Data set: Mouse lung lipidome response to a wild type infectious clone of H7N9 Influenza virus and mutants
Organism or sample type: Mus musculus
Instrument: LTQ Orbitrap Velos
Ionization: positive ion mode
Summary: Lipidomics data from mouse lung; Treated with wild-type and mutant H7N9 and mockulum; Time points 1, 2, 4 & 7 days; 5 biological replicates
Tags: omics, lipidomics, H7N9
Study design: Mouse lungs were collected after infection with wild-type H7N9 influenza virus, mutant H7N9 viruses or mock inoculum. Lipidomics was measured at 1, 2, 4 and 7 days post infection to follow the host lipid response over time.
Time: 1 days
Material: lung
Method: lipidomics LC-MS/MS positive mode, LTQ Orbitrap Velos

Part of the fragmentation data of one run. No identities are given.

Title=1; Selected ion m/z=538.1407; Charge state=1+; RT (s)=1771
n	mz	I
1	281.0617	92
2	282.0574	32
3	282.9887	129
4	408.2912	13
5	417.2445	11
6	433.2147	12
7	457.3625	12
8	464.3113	16
9	475.5174	34
10	478.7018	26
11	479.3638	15
12	480.2749	16
13	493.3937	95
14	494.5090	11
15	502.4751	14
16	503.8779	23
17	505.1069	333
18	506.1433	13
19	520.2444	151
20	521.1252	1000
21	521.8715	14

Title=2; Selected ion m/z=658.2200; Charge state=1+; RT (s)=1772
n	mz	I
1	206.9798	71
2	207.9937	48
3	222.9847	274
4	224.0607	107
5	225.0694	143
6	267.2454	135
7	296.9952	52
8	299.0920	39
9	355.0431	301
10	356.0467	139
11	357.0687	316
12	371.0528	731
13	372.0737	419
14	373.0928	1000
15	391.0742	42
16	392.3137	100
17	430.4633	43
18	431.1829	60
19	445.1041	117
20	446.1844	139
21	447.1210	565
22	459.2997	57
23	473.5186	41
24	486.8703	43
25	517.5891	98
26	521.2311	47
27	559.3909	132
28	577.5492	55
29	582.1990	38
30	595.1157	631
31	597.8243	45
32	613.4224	98
33	623.5212	39
34	639.6841	130
35	640.6158	318
36	641.4934	346

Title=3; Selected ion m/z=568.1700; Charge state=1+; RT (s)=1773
n	mz	I
1	133.0354	41
2	184.1811	39
3	225.0982	45
4	281.1635	75
5	283.0877	119
6	298.1792	93
7	299.1130	62
8	300.1163	40
9	301.1250	37
10	341.2904	73
11	346.3748	44
12	379.2018	43
13	380.3997	36
14	383.4171	43
15	387.2797	51
16	405.3792	42
17	449.0288	39
18	450.2912	47
19	463.2431	189
20	464.3038	72
21	481.3075	81
22	487.4354	79
23	489.4657	56
24	504.3656	32
25	505.4762	518
26	508.4714	95
27	510.4723	172
28	512.5375	46
29	522.4942	185
30	523.3281	1000
31	524.2968	48
32	532.3399	47
33	549.7170	216
34	550.4326	266
35	551.6393	158
36	559.7592	89

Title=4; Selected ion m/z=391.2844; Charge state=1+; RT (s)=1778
n	mz	I
1	85.0915	120
2	99.1233	28
3	113.0498	447
4	141.1686	104
5	148.9881	1000
6	166.9610	221
7	233.0590	260
8	247.1293	29
9	251.1172	43
10	261.0729	543
11	275.2001	27
12	279.0959	899
13	280.0365	14
14	289.0412	178
15	307.2869	20
16	373.2899	53
17	374.3062	12

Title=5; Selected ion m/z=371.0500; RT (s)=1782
n	mz	I
1	111.0486	30
2	128.9586	138
3	146.9660	106
4	161.0177	23
5	194.9566	269
6	203.1062	38
7	222.2740	12
8	223.1879	15
9	237.1180	17
10	241.0798	203
11	242.1604	13
12	252.7871	19
13	255.1374	12
14	259.1400	500
15	268.8658	61
16	283.0450	15
17	286.9542	24
18	289.1713	12
19	294.9926	115
20	309.3137	11
21	310.9721	106
22	312.2493	18
23	313.0691	35
24	325.2123	48
25	326.1018	51
26	328.1764	22
27	328.9709	1000
28	329.9013	23
29	352.3084	42
30	353.1298	235
31	353.9593	29
32	355.0655	803

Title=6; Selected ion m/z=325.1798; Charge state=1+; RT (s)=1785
n	mz	I
1	97.0989	15
2	108.0978	18
3	127.1003	16
4	137.1194	32
5	151.0664	41
6	153.1964	57
7	155.0889	18
8	177.1572	43
9	179.1057	16
10	181.1495	15
11	183.1964	15
12	184.9916	48
13	191.1865	17
14	193.1615	34
15	201.2192	21
16	205.2641	18
17	209.1864	19
18	213.1881	26
19	223.1754	28
20	227.2226	14
21	237.1931	49
22	241.1033	31
23	251.1960	35
24	263.2900	31
25	265.1537	157
26	267.1650	94
27	269.2383	25
28	279.2838	107
29	280.2822	109
30	281.2616	70
31	283.1175	62
32	284.0687	49
33	289.2917	141
34	293.1581	27
35	307.2689	1000
36	308.3413	71

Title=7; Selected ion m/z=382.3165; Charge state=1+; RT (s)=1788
n	mz	I
1	103.0386	1000
2	111.0382	12
3	119.1535	16
4	120.0598	14
5	123.1074	11
6	137.1267	15
7	155.0793	15
8	168.0782	12
9	175.0447	602
10	176.2193	14
11	220.2057	16
12	233.1975	13
13	253.7210	24
14	263.9360	14
15	283.1446	15
16	289.2575	14
17	297.9395	12
18	308.2342	11
19	318.3387	20
20	319.2863	29
21	322.1996	50
22	323.3430	95
23	325.1072	20
24	326.1933	46
25	337.1011	310
26	338.3375	40
27	339.3818	20
28	340.4164	32
29	341.2419	71
30	346.4094	50
31	347.2282	19
32	350.2661	20
33	354.3510	46
34	364.2133	299
35	365.2428	140

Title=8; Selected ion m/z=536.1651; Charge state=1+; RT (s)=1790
n	mz	I
1	100.1122	17
2	147.0656	41
3	149.0449	542
4	167.0553	120
5	221.0842	119
6	223.0636	98
7	225.0431	42
8	239.0948	50
9	281.0513	725
10	283.0298	15
11	297.0834	11
12	299.0619	1000
13	326.9656	61
14	341.0178	94
15	344.9763	233
16	355.0691	21
17	359.0286	157
18	399.0051	11
19	415.0368	445
20	476.8688	11
21	503.1082	26

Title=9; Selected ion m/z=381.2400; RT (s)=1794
n	mz	I
1	95.0555	22
2	97.0856	29
3	123.1486	65
4	125.1187	28
5	139.0897	31
6	151.1302	44
7	161.1887	30
8	177.1569	34
9	179.1158	26
10	189.2010	22
11	239.2373	56
12	251.2804	41
13	255.1735	40
14	263.2663	35
15	265.1794	57
16	269.2193	63
17	271.0592	24
18	293.2826	82
19	297.1729	34
20	299.2258	35
21	307.3004	65
22	311.1488	46
23	321.3840	160
24	325.2949	221
25	335.3367	103
26	336.3648	117
27	337.3316	150
28	338.3056	36
29	339.2055	46
30	345.4067	125
31	349.2712	29
32	351.1263	33
33	353.3467	256
34	354.2485	36
35	363.2856	1000
36	364.3002	91

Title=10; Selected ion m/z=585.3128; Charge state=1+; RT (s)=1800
n	mz	I
1	195.0196	1000
2	281.0019	48
3	291.2239	46
4	323.3189	41
5	329.2552	44
6	339.0628	39
7	367.3407	37
8	369.1126	37
9	372.3410	41
10	374.0866	58
11	413.3183	93
12	425.2848	60
13	428.1490	59
14	434.4020	38
15	445.1389	40
16	455.2206	59
17	480.3514	57
18	485.3435	70
19	495.9557	42
20	505.5511	43
21	507.1177	41
22	521.7104	59
23	522.3816	178
24	525.3476	166
25	527.3203	223
26	528.2659	64
27	539.5427	104
28	540.3226	292
29	541.1823	99
30	542.6002	93
31	544.0659	43
32	549.4540	53
33	553.5111	52
34	567.2905	646
35	568.4469	183
36	576.4556	38

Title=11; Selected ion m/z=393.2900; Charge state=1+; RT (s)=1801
n	mz	I
1	99.1116	15
2	113.0794	339
3	114.1180	270
4	115.1503	67
5	141.1317	20
6	148.9505	739
7	149.9525	676
8	150.9752	506
9	154.9806	123
10	167.0144	124
11	168.0095	148
12	169.0876	119
13	235.1705	14
14	260.2365	35
15	261.2879	52
16	262.1588	215
17	263.1657	182
18	279.2196	119
19	280.1501	553
20	281.1341	1000
21	281.9182	47
22	293.2064	25
23	295.3015	17
24	305.2658	22
25	331.3360	15
26	333.2951	57
27	335.3327	23
28	337.2338	34
29	338.1479	18
30	347.3261	24
31	348.2954	18
32	351.2451	17
33	357.3637	17
34	375.3177	291
35	376.2341	13
36	393.2859	75

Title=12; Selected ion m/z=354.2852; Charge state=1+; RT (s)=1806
n	mz	I
1	103.0704	1000
2	175.0510	664
3	192.1171	11
4	267.0222	69
5	294.2527	12
6	309.2202	44
7	318.3638	14
8	336.3543	135
9	337.2892	315

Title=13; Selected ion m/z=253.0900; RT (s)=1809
n	mz	I
1	97.1197	45
2	111.0686	22
3	121.0289	24
4	123.1319	20
5	124.9785	17
6	127.1028	20
7	133.0774	28
8	137.0550	23
9	143.0899	19
10	145.0207	15
11	153.1091	19
12	155.1068	24
13	157.1253	17
14	165.1821	42
15	167.1829	20
16	169.0107	62
17	175.1392	21
18	177.1165	31
19	179.1437	22
20	183.1342	29
21	189.1450	25
22	193.0478	150
23	195.0234	383
24	196.0222	14
25	197.1138	57
26	199.1266	15
27	207.1671	115
28	207.9994	28
29	210.1846	15
30	210.9932	729
31	212.1362	15
32	217.2021	174
33	221.1665	26
34	225.2291	54
35	235.1396	1000
36	236.1295	25

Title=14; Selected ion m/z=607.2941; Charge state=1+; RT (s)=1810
n	mz	I
1	216.9447	141
2	323.1872	117
3	413.2269	1000
4	414.1342	21
5	588.5941	16
6	589.4376	31

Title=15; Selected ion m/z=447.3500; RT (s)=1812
n	mz	I
1	123.1266	24
2	141.0653	671
3	148.9510	73
4	166.9967	29
5	195.1212	20
6	205.1046	16
7	219.2294	19
8	233.1526	19
9	253.1066	15
10	259.1585	20
11	279.1499	19
12	282.1875	17
13	283.3213	16
14	289.0865	1000
15	303.2497	17
16	307.1528	307
17	307.7829	20
18	321.2782	18
19	330.3302	16
20	335.2132	41
21	343.2606	27
22	373.2182	16
23	384.2574	88
24	386.7655	36
25	387.4189	42
26	388.2474	116
27	389.2274	63
28	401.3087	54
29	402.2400	334
30	403.1540	68
31	405.2504	15
32	409.1153	16
33	411.4477	28
34	429.2907	331
35	430.3568	59
36	431.1602	736

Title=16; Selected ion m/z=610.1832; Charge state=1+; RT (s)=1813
n	mz	I
1	100.1124	17
2	147.0656	14
3	149.0448	177
4	167.0553	42
5	221.0840	289
6	223.0629	10
7	225.0432	25
8	239.0947	131
9	266.9994	57
10	268.9785	20
11	281.0513	149
12	283.2626	11
13	285.0096	314
14	299.0616	196
15	326.9660	19
16	344.9764	53
17	355.0696	1000
18	373.0782	17
19	400.9846	129
20	415.0366	90
21	418.9949	74
22	489.0598	17

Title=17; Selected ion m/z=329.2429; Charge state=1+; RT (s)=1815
n	mz	I
1	99.1246	22
2	111.0163	13
3	113.1348	11
4	123.0611	13
5	125.0525	12
6	137.1004	48
7	161.1367	14
8	171.0819	12
9	174.9555	59
10	177.0382	63
11	181.1500	38
12	183.1085	66
13	187.0836	28
14	193.1664	13
15	194.0337	12
16	195.2387	15
17	207.2153	19
18	239.0631	13
19	247.9269	20
20	250.9147	362
21	252.1433	21
22	253.0273	1000
23	254.1478	28
24	255.1875	74
25	268.2811	160
26	269.1286	54
27	271.0900	20
28	283.2581	36
29	284.1533	91
30	286.1001	31
31	287.1135	21
32	293.3058	22
33	294.2706	17
34	301.0525	12
35	311.1457	348
36	312.1559	54

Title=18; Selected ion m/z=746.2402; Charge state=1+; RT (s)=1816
n	mz	I
1	184.0466	422
2	236.9977	554
3	281.1029	66
4	310.9641	108
5	339.3104	53
6	355.0395	1000
7	371.0733	711
8	371.8921	31
9	373.1250	53
10	387.1097	108
11	429.1140	174
12	445.2642	34
13	460.9365	35
14	462.1170	46
15	561.4696	52
16	603.5825	87
17	605.5145	513
18	606.5811	51
19	647.4653	192
20	648.6353	32
21	651.0240	129
22	659.4756	57
23	668.5238	50
24	669.1782	44
25	672.5413	37
26	683.0874	283
27	685.4713	73
28	686.5112	61
29	687.5974	65
30	690.4701	36
31	701.6509	78
32	702.5488	31
33	703.5482	57
34	727.7319	147
35	728.5728	393
36	729.6002	128

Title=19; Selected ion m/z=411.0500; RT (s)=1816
n	mz	I
1	104.9925	28
2	175.0155	186
3	217.0179	1000
4	231.0778	126
5	312.3628	23
6	327.0783	67
7	329.2429	282
8	355.2056	51
9	369.1255	25

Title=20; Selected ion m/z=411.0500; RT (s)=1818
n	mz	I
1	216.9647	1000
2	231.0975	29
3	287.0668	12
4	329.2247	112
5	351.2129	20
6	355.1903	761
7	365.3090	12
8	369.1295	22
9	392.4376	26
10	393.1841	92

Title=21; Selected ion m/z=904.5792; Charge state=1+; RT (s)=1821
n	mz	I
1	297.1580	167
2	341.4008	119
3	353.2236	90
4	575.6719	137
5	589.5443	141
6	598.2831	96
7	604.1194	282
8	605.5864	259
9	612.8555	97
10	619.7467	246
11	620.4042	164
12	635.4756	102
13	661.6396	157
14	665.5355	87
15	686.4741	125
16	719.6830	351
17	729.5345	109
18	731.1874	82
19	774.4817	89
20	791.6346	182
21	817.4932	1000
22	818.5801	269
23	819.4209	99
24	822.4028	85
25	828.5492	160
26	836.5577	101
27	844.1267	200
28	844.7812	143
29	846.0551	167
30	848.5115	87
31	859.7500	111
32	867.1090	86
33	869.4755	101
34	885.7651	148
35	886.5499	620
36	887.7695	497

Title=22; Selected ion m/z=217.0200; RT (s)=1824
n	mz	I
1	90.9535	28
2	93.1189	10
3	99.1328	60
4	105.0942	20
5	106.1134	14
6	128.0904	17
7	133.0949	43
8	135.1514	50
9	143.0089	21
10	147.1629	93
11	155.0904	320
12	157.0691	498
13	157.9802	141
14	159.1220	81
15	172.0567	35
16	173.1414	623
17	175.1824	182
18	175.9664	1000
19	182.1157	49
20	183.1446	24
21	185.1898	35
22	189.1608	101
23	199.1279	668
24	200.2109	72

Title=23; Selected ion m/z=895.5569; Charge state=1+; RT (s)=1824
n	mz	I
1	128.1070	10
2	184.0737	17
3	219.1742	268
4	276.0598	12
5	298.1802	93
6	332.1242	13
7	371.1359	34
8	427.1974	1000
9	459.2236	67
10	645.3636	75
11	677.3912	173
12	863.5293	40
13	895.5582	814

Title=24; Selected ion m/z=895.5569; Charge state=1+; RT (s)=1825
n	mz	I
1	219.1243	13
2	298.1422	50
3	341.0899	17
4	371.0864	52
5	427.1467	1000
6	428.1508	65
7	459.2637	12
8	611.2518	10
9	644.4612	12
10	645.3832	156
11	677.3876	103
12	710.5094	44
13	836.8525	10
14	838.5931	12
15	839.5059	13
16	863.5009	94
17	865.6263	11
18	877.6199	25
19	895.5701	94

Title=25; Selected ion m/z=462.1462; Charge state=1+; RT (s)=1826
n	mz	I
1	97.1358	11
2	100.0879	20
3	109.0639	12
4	113.0199	11
5	123.0804	23
6	139.0274	25
7	169.0127	25
8	183.0817	17
9	195.0789	17
10	197.1312	11
11	281.2035	14
12	311.3471	11
13	314.2418	15
14	332.1884	37
15	341.2231	24
16	381.2727	25
17	388.1969	17
18	398.7228	18
19	399.3255	96
20	401.2666	14
21	402.2901	37
22	404.2749	12
23	406.3124	14
24	416.2913	14
25	417.3019	125
26	418.4937	11
27	429.2307	14
28	443.4428	60
29	444.3183	147
30	445.0985	1000
31	445.9012	14

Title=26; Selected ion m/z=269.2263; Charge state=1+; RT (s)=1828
n	mz	I
1	81.0820	25
2	95.1015	30
3	97.1132	29
4	109.0245	47
5	123.1267	57
6	127.1107	63
7	140.9794	23
8	145.1516	34
9	149.1309	31
10	151.1858	25
11	155.1115	40
12	157.1554	24
13	161.1264	30
14	163.1598	43
15	167.1417	19
16	169.1456	36
17	171.1895	40
18	175.1252	77
19	177.2180	42
20	183.1829	38
21	185.2021	31
22	187.0619	45
23	189.1157	58
24	195.0892	25
25	197.7838	21
26	199.2171	45
27	211.0259	24
28	213.2287	153
29	214.1910	20
30	215.2248	21
31	223.1830	50
32	227.2075	82
33	233.1461	151
34	241.2050	23
35	251.2010	1000
36	252.1490	37

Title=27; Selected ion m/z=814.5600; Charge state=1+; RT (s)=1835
n	mz	I
1	184.0132	72
2	627.6390	27
3	628.6494	51
4	629.6063	1000
5	630.5520	15
6	655.5446	10
7	673.5347	41
8	674.4917	67
9	714.5092	154
10	716.7040	10
11	778.6241	11
12	796.6195	149
13	814.5697	11

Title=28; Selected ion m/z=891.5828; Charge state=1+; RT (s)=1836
n	mz	I
1	219.1303	112
2	251.0343	89
3	334.8674	109
4	409.5023	88
5	536.2368	105
6	544.3301	91
7	548.1616	85
8	552.2971	164
9	573.7643	204
10	591.9224	90
11	606.2748	120
12	607.3043	613
13	683.4794	113
14	702.8173	107
15	706.5973	763
16	745.4000	86
17	749.0997	105
18	752.3878	85
19	777.6587	208
20	786.5160	116
21	789.6490	91
22	791.8129	136
23	804.5586	231
24	805.6854	246
25	806.7174	129
26	809.6262	94
27	810.7677	115
28	828.5989	216
29	831.5629	306
30	833.5059	135
31	835.6943	109
32	845.6847	122
33	846.6285	168
34	861.6516	263
35	873.3890	1000
36	874.5413	294

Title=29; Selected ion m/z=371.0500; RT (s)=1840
n	mz	I
1	111.0440	11
2	116.9680	148
3	118.9836	18
4	129.0545	12
5	159.0148	27
6	161.0305	19
7	192.8972	23
8	195.0359	1000
9	252.9546	18
10	268.9496	80
11	285.0090	10
12	295.0021	14
13	310.9968	100
14	329.0074	115
15	353.0436	45
16	371.0546	59

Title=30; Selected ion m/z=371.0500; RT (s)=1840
n	mz	I
1	110.9915	54
2	129.0094	323
3	147.0076	265
4	161.0726	16
5	194.9803	158
6	203.0675	18
7	237.1784	18
8	241.0880	359
9	259.1612	1000
10	259.9951	20
11	268.3181	16
12	269.0054	23
13	283.1693	17
14	287.1414	13
15	294.9573	75
16	297.2390	10
17	311.1094	76
18	313.0692	19
19	325.3094	25
20	326.2547	16
21	329.0317	643
22	352.9671	172
23	354.0770	17
24	355.0878	254

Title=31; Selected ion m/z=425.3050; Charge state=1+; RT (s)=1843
n	mz	I
1	151.0840	19
2	211.2488	17
3	245.1484	28
4	267.2060	42
5	285.1258	14
6	295.1920	16
7	301.1976	41
8	313.1801	72
9	323.2672	50
10	325.1992	27
11	341.2273	288
12	351.3058	20
13	362.1143	12
14	365.2245	23
15	369.2515	1000
16	370.3297	35
17	379.3640	11
18	384.2368	214
19	389.3106	13
20	407.3126	192
21	408.3092	35

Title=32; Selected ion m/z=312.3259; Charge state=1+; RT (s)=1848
n	mz	I
1	123.0854	64
2	137.1435	24
3	152.1369	48
4	158.0220	27
5	159.0318	25
6	181.0804	31
7	183.0773	64
8	185.0893	27
9	192.0763	28
10	194.1116	33
11	199.1523	44
12	201.0751	34
13	207.0802	30
14	210.1175	35
15	220.1142	59
16	223.0685	26
17	224.1227	64
18	238.0976	41
19	240.2379	47
20	250.2817	25
21	251.2356	82
22	252.1989	95
23	253.1203	92
24	254.2238	71
25	256.2360	25
26	257.1339	25
27	266.1142	53
28	267.1055	500
29	268.0660	46
30	269.2971	33
31	270.1898	50
32	270.9408	25
33	276.2188	96
34	277.1707	116
35	294.2221	1000
36	295.1541	267

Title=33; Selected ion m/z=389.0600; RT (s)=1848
n	mz	I
1	161.8568	226
2	201.2318	289
3	237.9905	250
4	296.3317	406
5	308.3026	255
6	333.1252	1000
7	349.7370	213

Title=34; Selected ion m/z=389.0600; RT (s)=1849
n	mz	I
1	111.1267	57
2	165.0172	38
3	179.1551	44
4	191.1621	37
5	194.9079	78
6	205.2252	36
7	206.1046	45
8	212.0757	56
9	217.0437	85
10	235.9598	38
11	253.3002	36
12	256.3217	43
13	257.1695	87
14	259.2177	54
15	279.1267	90
16	284.1144	107
17	286.1867	36
18	297.2568	83
19	308.2745	131
20	309.2295	38
21	310.1990	47
22	325.2753	74
23	326.2350	260
24	329.2891	146
25	331.2279	145
26	333.1812	250
27	343.3211	194
28	344.1980	452
29	345.1057	47
30	347.1857	37
31	348.2275	93
32	353.1754	155
33	357.3308	62
34	371.2500	1000
35	372.2689	266
36	379.4082	66

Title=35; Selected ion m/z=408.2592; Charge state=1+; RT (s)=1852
n	mz	I
1	97.0839	86
2	99.1183	133
3	101.0871	85
4	108.9889	48
5	111.0961	65
6	112.9457	85
7	115.0835	38
8	121.1492	60
9	123.0879	129
10	138.1522	38
11	141.0961	54
12	143.0613	43
13	153.1549	59
14	156.9583	80
15	179.2050	43
16	181.0638	40
17	195.0141	49
18	202.0904	46
19	215.0642	43
20	251.0671	65
21	269.0855	43
22	278.2442	226
23	295.1413	231
24	296.1471	182
25	311.1089	56
26	334.1361	58
27	336.8959	81
28	345.1958	360
29	347.7686	42
30	348.3791	49
31	350.3159	44
32	363.2607	1000
33	364.2166	49
34	367.3229	40
35	390.2455	732
36	391.3250	203

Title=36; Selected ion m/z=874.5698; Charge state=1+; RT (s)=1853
n	mz	I
1	184.0003	24
2	233.1747	25
3	313.1725	26
4	341.2877	26
5	506.2738	33
6	509.3806	28
7	552.4041	28
8	564.2482	21
9	577.4983	32
10	578.3070	28
11	590.1714	81
12	591.1800	29
13	601.6263	54
14	603.5734	22
15	662.6159	32
16	670.5101	25
17	674.4305	21
18	689.6388	1000
19	690.8807	37
20	754.4955	25
21	787.5348	324
22	788.3607	36
23	789.1677	26
24	793.3597	24
25	794.7035	21
26	815.5032	29
27	816.9934	39
28	824.5704	34
29	829.7391	23
30	831.4142	43
31	838.3756	36
32	842.7819	52
33	856.5845	318
34	857.2050	61
35	857.8552	89
36	858.7466	27

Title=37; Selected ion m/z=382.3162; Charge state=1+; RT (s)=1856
n	mz	I
1	103.0547	1000
2	123.1486	13
3	164.1544	12
4	175.0443	501
5	175.9026	15
6	220.2200	20
7	223.2093	14
8	257.9796	13
9	263.1629	12
10	267.2659	15
11	277.1964	12
12	280.2518	10
13	292.2165	22
14	292.9278	15
15	294.2948	15
16	298.2802	14
17	312.3049	12
18	319.1815	17
19	320.3981	10
20	322.2337	42
21	323.2292	212
22	324.1081	32
23	336.1534	24
24	337.2027	270
25	339.1809	17
26	341.1509	83
27	347.2851	17
28	350.2379	13
29	352.1828	17
30	354.2010	25
31	364.3219	232
32	365.2913	87

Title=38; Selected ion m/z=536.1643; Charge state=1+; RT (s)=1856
n	mz	I
1	100.1121	20
2	104.1069	11
3	147.0655	39
4	149.0449	561
5	167.0554	143
6	184.0740	10
7	221.0842	118
8	223.0635	111
9	225.0423	30
10	239.0947	50
11	281.0513	752
12	297.0815	14
13	299.0619	1000
14	326.9651	64
15	341.0177	96
16	344.9762	209
17	355.0701	33
18	359.0287	152
19	415.0368	480
20	503.1049	24

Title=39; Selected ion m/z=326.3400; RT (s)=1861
n	mz	I
1	88.1165	11
2	109.0668	13
3	138.0973	8
4	157.1450	8
5	163.1553	36
6	166.0810	21
7	175.0448	40
8	178.1043	7
9	183.2240	15
10	197.2282	10
11	209.1088	11
12	214.2083	10
13	239.1985	6
14	242.2163	9
15	248.2910	6
16	250.3068	9
17	250.9857	438
18	252.2944	7
19	263.2681	6
20	264.1809	12
21	266.1310	42
22	267.2601	23
23	269.1481	25
24	280.1226	12
25	281.1609	102
26	282.0053	16
27	284.2542	38
28	284.9436	18
29	290.2824	23
30	291.2301	23
31	294.2141	14
32	298.2381	14
33	308.2104	245
34	309.1432	70
35	324.1415	12
36	326.3358	1000

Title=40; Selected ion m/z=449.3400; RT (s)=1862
n	mz	I
1	138.0430	45
2	141.1686	67
3	142.0522	71
4	157.0756	50
5	285.0045	89
6	290.1440	113
7	291.2437	158
8	295.2247	58
9	319.1901	42
10	329.2675	52
11	331.2784	56
12	347.3196	56
13	351.2100	96
14	361.2185	52
15	365.3596	61
16	367.1232	55
17	371.2677	57
18	373.1147	69
19	375.1606	196
20	385.3058	58
21	386.2596	152
22	389.3158	303
23	391.3625	107
24	393.2415	220
25	403.3430	130
26	404.1506	390
27	405.1595	67
28	407.1023	55
29	413.4276	166
30	414.3502	57
31	417.3825	56
32	421.4505	64
33	431.3649	1000
34	432.3364	330
35	433.1317	353
36	440.6968	63
